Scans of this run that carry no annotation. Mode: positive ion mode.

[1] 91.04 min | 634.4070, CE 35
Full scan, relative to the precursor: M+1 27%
# ++++ (> 70 %)
494.4833
# +++ (30–70 %)
617.4630
# ++ (10–30 %)
592.3350 314.3464 493.3123 313.2992 616.8331
# + (≤ 10 %)
407.2209 454.7394

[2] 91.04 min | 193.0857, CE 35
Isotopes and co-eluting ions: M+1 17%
# ++++ (> 70 %)
164.9700
# +++ (30–70 %)
163.0020
# ++ (10–30 %)
160.9588 134.9782
# + (≤ 10 %)
107.0232 133.0858 174.9248

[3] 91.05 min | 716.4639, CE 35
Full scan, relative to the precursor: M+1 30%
# ++++ (> 70 %)
699.2166
# ++ (10–30 %)
487.3213 519.2153 595.0799 663.5146 623.3926 681.0699 624.5513
# + (≤ 10 %)
373.2482 649.3412

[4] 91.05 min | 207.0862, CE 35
# ++++ (> 70 %)
189.1608
# ++ (10–30 %)
151.0378 133.0179 149.0280 147.0224
# + (≤ 10 %)
129.0476 145.0350 118.9826 88.9854 176.0965

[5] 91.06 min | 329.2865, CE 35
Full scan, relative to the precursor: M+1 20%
# ++++ (> 70 %)
311.2393
# ++ (10–30 %)
250.8028 252.9492 297.1785
# + (≤ 10 %)
269.0005 255.1924 215.1017 298.1274 130.9572 270.2393

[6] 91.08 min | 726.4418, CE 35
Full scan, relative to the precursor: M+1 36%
# ++++ (> 70 %)
529.3849
# ++ (10–30 %)
511.4118 691.3000 673.3923
# + (≤ 10 %)
307.3495 461.3742 547.1932 605.3490 690.5132 419.4175

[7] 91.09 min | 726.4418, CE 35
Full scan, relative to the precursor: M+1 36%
# ++++ (> 70 %)
531.1533 709.7132 513.3120 598.2106 599.5231 428.7607 530.2914 529.4971
# +++ (30–70 %)
309.3237 669.5412

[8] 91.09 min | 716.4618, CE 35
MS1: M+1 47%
# ++++ (> 70 %)
699.2161
# +++ (30–70 %)
663.4420
# ++ (10–30 %)
519.3513 487.3077 680.6705 623.2343 698.1021
# + (≤ 10 %)
624.4719 631.2718 595.4567

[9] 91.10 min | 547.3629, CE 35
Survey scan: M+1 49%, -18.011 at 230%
# ++++ (> 70 %)
529.3763
# ++ (10–30 %)
511.3559 297.3691
# + (≤ 10 %)
528.7577 473.5468 455.3549 487.4953 419.2839 431.2255 401.1728

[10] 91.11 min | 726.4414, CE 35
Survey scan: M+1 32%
# ++++ (> 70 %)
529.3328
# +++ (30–70 %)
511.3674
# ++ (10–30 %)
691.2322 547.3647
# + (≤ 10 %)
461.3463 673.3554 419.3682 307.2976 501.3737 708.4306

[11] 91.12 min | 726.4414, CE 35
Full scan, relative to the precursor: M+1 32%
# ++++ (> 70 %)
530.5648
# ++ (10–30 %)
529.2279 709.1472 511.9789 692.4452 548.2744
# + (≤ 10 %)
674.4539 420.6951 499.4875 711.8813

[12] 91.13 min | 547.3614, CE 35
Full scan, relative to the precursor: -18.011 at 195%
# ++++ (> 70 %)
529.3244
# ++ (10–30 %)
511.3205
# + (≤ 10 %)
437.4228 419.3897 455.3578 415.3680 475.3771 473.3160 487.4504 329.2784

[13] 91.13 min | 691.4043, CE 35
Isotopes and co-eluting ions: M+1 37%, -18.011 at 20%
# ++++ (> 70 %)
530.4686
# +++ (30–70 %)
529.4186 674.5334
# ++ (10–30 %)
673.8685 511.4268 512.4546 358.2827 502.6149 357.3677
# + (≤ 10 %)
656.4461

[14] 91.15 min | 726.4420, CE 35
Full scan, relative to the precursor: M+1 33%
# ++++ (> 70 %)
530.4872
# +++ (30–70 %)
674.3957 529.3748
# ++ (10–30 %)
512.3177 692.5843 480.5022 708.7535 694.9918 608.4395 709.4617

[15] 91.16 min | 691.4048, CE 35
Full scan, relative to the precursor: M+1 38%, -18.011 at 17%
# ++++ (> 70 %)
530.3594 529.3356
# +++ (30–70 %)
674.5370 673.8206 512.3815
# ++ (10–30 %)
656.5178 357.2737 638.5257 494.4684 606.3583

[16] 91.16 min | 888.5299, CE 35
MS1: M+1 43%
# ++++ (> 70 %)
529.4365
# +++ (30–70 %)
673.2465
# ++ (10–30 %)
454.2805 842.6006 700.2228 654.2809 824.2731 691.3699
# + (≤ 10 %)
828.6930 353.0902

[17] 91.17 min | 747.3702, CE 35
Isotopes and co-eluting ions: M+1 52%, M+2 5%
# ++++ (> 70 %)
729.7126 636.3011 690.7038 730.6061
# +++ (30–70 %)
616.6790 712.3350 469.0771 519.3508 614.5296 688.9391

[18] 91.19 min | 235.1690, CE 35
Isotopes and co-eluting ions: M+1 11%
# ++++ (> 70 %)
179.0659 217.1146 189.1344
# +++ (30–70 %)
175.0286
# ++ (10–30 %)
121.0198 125.1301 141.0181 137.0351
# + (≤ 10 %)
207.1668 133.0741

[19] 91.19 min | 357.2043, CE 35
# ++++ (> 70 %)
257.1708
# ++ (10–30 %)
339.3682
# + (≤ 10 %)
338.4068 321.2352 325.3400

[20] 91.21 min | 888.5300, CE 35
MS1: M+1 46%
# ++++ (> 70 %)
529.5261
# +++ (30–70 %)
673.4981
# ++ (10–30 %)
511.7200 660.4831 870.9973 691.6154 693.5040 754.4720
# + (≤ 10 %)
655.4266 853.1282

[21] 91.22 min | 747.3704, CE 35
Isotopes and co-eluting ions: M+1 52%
# ++++ (> 70 %)
519.3894
# +++ (30–70 %)
535.4547 729.3746 497.0856
# ++ (10–30 %)
701.0981 507.2983 469.3083 578.8417 685.2658 453.4786

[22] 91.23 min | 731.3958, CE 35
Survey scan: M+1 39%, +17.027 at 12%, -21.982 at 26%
# ++++ (> 70 %)
491.2710
# ++ (10–30 %)
481.2956
# + (≤ 10 %)
663.3244

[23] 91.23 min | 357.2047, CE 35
# ++++ (> 70 %)
257.1260
# +++ (30–70 %)
339.3578
# ++ (10–30 %)
338.2840
# + (≤ 10 %)
321.3389 247.0722 325.3665 314.7081 259.2483 245.2459 239.1314

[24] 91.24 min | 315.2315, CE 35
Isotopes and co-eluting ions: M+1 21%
# ++++ (> 70 %)
283.1626
# ++ (10–30 %)
173.1863 265.2285
# + (≤ 10 %)
297.0820 137.0244 171.0683 145.0797 121.0192

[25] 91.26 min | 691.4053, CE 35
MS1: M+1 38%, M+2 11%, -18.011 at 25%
# ++++ (> 70 %)
529.3425
# +++ (30–70 %)
673.2870
# ++ (10–30 %)
511.4194 655.3372
# + (≤ 10 %)
501.2964 455.3393 527.5136 547.3502 419.3114 637.4144

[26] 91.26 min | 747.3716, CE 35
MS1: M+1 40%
# ++++ (> 70 %)
519.4384
# +++ (30–70 %)
469.3760
# ++ (10–30 %)
497.3858 612.6371 700.7319 729.3835
# + (≤ 10 %)
507.1735 455.3586 605.5030 728.7458

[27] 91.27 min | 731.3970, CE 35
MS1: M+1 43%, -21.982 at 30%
# ++++ (> 70 %)
491.3015
# +++ (30–70 %)
481.1990
# + (≤ 10 %)
492.3521 713.6337

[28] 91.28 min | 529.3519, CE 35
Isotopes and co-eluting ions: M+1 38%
# ++++ (> 70 %)
511.3956
# ++ (10–30 %)
223.0817 437.3399 419.3494 455.2850
# + (≤ 10 %)
493.2993 485.4090 297.1280 512.2482 473.4724

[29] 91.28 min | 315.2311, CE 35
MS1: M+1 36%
# ++++ (> 70 %)
283.1978
# ++ (10–30 %)
173.1330
# + (≤ 10 %)
265.1667 296.9988 137.1404 171.1280 145.1071 135.0288 208.9961 175.0611

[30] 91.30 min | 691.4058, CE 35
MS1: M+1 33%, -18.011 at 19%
# ++++ (> 70 %)
529.3724
# +++ (30–70 %)
673.4238
# ++ (10–30 %)
511.3794 655.3887 672.7348
# + (≤ 10 %)
461.5092 455.3315 609.5847 547.2291 501.5492

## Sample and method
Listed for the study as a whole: Petroselinum crispum, blank sample
Mass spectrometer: LTQ-FT (Thermo Fisher Scientific)
Sample: cultivar: Paramount; treatment: greenhouse grown, 34S labeled; tissue: shoot
Data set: LC-MS analysis of parsley
